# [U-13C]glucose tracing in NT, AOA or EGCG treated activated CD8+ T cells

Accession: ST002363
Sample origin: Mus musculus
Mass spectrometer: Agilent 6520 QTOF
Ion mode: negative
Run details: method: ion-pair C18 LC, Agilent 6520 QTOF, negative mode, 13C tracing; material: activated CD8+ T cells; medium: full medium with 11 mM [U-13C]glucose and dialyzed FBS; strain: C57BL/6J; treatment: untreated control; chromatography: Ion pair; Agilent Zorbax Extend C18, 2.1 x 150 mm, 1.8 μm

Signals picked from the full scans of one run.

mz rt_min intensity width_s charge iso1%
361.179 3.15 1.5e3 14 - -
287.006 3.15 1.8e3 2 - -
445.010 3.15 1.3e3 15 - -
299.003 3.15 1.8e3 8 - -
395.002 3.15 1.6e3 2 - -
385.011 3.15 1.6e3 2 - -
343.000 3.16 2.3e3 4 - -
455.008 3.16 2.0e3 28 - -
284.999 3.16 1.7e3 2 - -
439.009 3.16 1.6e3 19 - -
186.999 3.16 1.3e3 2 - -
345.127 3.16 3.2e3 12 1 18
359.003 3.16 2.3e3 7 - -
287.001 3.16 1.9e3 1 - -
247.001 3.16 1.5e3 2 - -
347.003 3.16 1.4e3 4 - -
305.009 3.17 2.3e3 13 - -
469.014 3.17 1.7e3 10 - -
294.131 3.17 1.4e3 6 - -
168.997 3.17 1.3e3 6 - -
238.996 3.17 1.7e3 9 - -
236.997 3.17 1.7e3 2 - -
159.010 3.17 1.6e3 2 - -
531.007 3.17 1.6e3 6 - -
230.996 3.18 1.7e3 5 - -
246.999 3.18 1.7e3 2 - -
357.000 3.18 2.6e3 4 - -
194.102 3.18 2.4e3 7 - -
453.010 3.18 1.6e3 6 - -
267.005 3.18 1.5e3 2 - -
293.002 3.18 1.4e3 4 - -
277.139 3.19 1.6e3 11 - -
349.007 3.19 1.5e3 2 - -
189.034 3.19 1.4e3 2 - -
330.077 3.19 1.9e3 10 - -
262.996 3.19 1.8e3 2 - -
281.004 3.19 1.6e3 2 - -
294.128 3.19 1.4e3 4 1 29
133.003 3.20 1.5e3 2 - -
519.012 3.20 1.4e3 9 - -
419.017 3.21 1.9e3 2 1 23
162.996 3.21 2.3e3 19 - -
127.003 3.21 1.8e3 40 - -
385.006 3.21 1.8e3 8 1 19
325.001 3.22 2.3e3 10 - -
283.006 3.22 1.8e3 9 - -
159.014 3.22 1.6e3 2 - -
485.011 3.22 1.4e3 3 - -
425.004 3.22 1.4e3 2 - -
191.010 3.22 2.1e3 21 - -
333.012 3.22 1.9e3 2 - -
313.004 3.22 1.7e3 9 - -
349.003 3.23 1.7e3 2 - -
457.012 3.23 1.6e3 7 - -
467.011 3.23 1.7e3 6 - -
345.001 3.24 2.0e3 12 1 24
230.999 3.24 1.8e3 1 - -
393.004 3.24 2.1e3 5 - -
189.036 3.24 2.0e3 1 - -
447.012 3.24 1.7e3 6 1 27
551.018 3.24 1.3e3 3 - -
305.011 3.24 2.2e3 3 - -
133.006 3.24 1.9e3 2 - -
429.009 3.24 1.5e3 11 - -
491.014 3.24 1.4e3 4 - -
321.007 3.25 2.1e3 35 - -
238.994 3.25 2.0e3 3 - -
315.008 3.25 1.8e3 12 - -
211.000 3.25 1.4e3 4 - -
275.000 3.25 1.8e3 1 - -
511.012 3.25 1.3e3 4 - -
325.005 3.26 2.1e3 3 - -
487.014 3.26 2.0e3 21 - -
425.008 3.26 1.7e3 24 - -
491.008 3.26 1.4e3 9 - -
287.003 3.26 2.4e3 5 - -
230.995 3.26 2.2e3 2 - -
257.004 3.26 2.0e3 2 - -
291.006 3.26 4.2e3 73 - -
365.011 3.26 1.9e3 1 - -
447.018 3.26 1.7e3 3 - -
245.986 3.26 1.3e3 3 - -
276.996 3.27 4.4e3 46 1 10
373.007 3.27 3.1e3 74 - -
339.005 3.27 2.9e3 37 - -
337.009 3.27 2.5e3 14 - -
403.008 3.27 2.0e3 26 - -
213.000 3.27 1.8e3 9 - -
347.006 3.27 1.6e3 7 - -
467.006 3.27 1.5e3 1 - -
475.008 3.27 1.5e3 2 - -
233.007 3.27 1.4e3 5 - -
509.013 3.27 1.4e3 5 - -
357.004 3.27 2.6e3 24 - -
274.997 3.27 2.0e3 4 - -
409.004 3.27 1.9e3 21 - -
413.011 3.27 1.8e3 17 - -
449.012 3.27 1.7e3 16 - -
429.018 3.27 1.4e3 4 - -
479.017 3.27 1.4e3 19 - -
